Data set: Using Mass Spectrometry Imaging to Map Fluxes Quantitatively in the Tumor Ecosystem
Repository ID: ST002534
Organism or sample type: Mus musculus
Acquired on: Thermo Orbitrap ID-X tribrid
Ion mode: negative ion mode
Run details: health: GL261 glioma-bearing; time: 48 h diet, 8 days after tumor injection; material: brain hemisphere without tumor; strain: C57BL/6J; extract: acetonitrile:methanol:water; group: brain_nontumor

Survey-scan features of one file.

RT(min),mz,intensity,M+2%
13.17,250.940,4.6e3,-
13.17,228.958,4.5e3,-
13.17,264.926,4.3e3,-
13.17,302.903,4.1e3,-
13.17,99.043,3.6e3,-
13.17,75.962,3.3e3,-
13.17,146.979,3.1e3,-
13.17,100.002,2.8e3,-
13.17,124.040,2.8e3,-
13.17,242.944,2.7e3,-
13.17,74.991,2.6e3,-
13.17,256.960,2.4e3,-
13.17,627.783,2.3e3,-
13.17,336.894,2.1e3,-
13.17,86.025,1.7e3,-
13.20,268.920,1.2e4,-
13.20,718.764,3.3e3,-
13.20,166.951,2.2e3,-
13.20,685.778,2.1e3,-
13.20,272.917,1.8e3,-
13.23,184.965,9.0e3,-
13.23,163.994,8.6e3,-
13.23,84.990,4.5e3,-
13.23,96.987,4.3e3,-
13.23,128.980,4.1e3,-
13.23,124.983,3.0e3,-
13.23,579.810,2.9e3,-
13.23,102.056,2.8e3,-
13.23,204.967,1.9e3,-
13.26,272.922,3.3e4,-
13.26,96.988,3.3e4,-
13.26,84.991,2.4e4,-
13.26,294.899,1.4e4,-
13.26,334.889,1.3e4,-
13.26,142.996,5.9e3,-
13.26,168.973,5.8e3,-
13.26,546.827,5.8e3,-
13.26,334.887,5.7e3,-
13.26,824.731,5.3e3,-
13.26,166.994,4.2e3,-
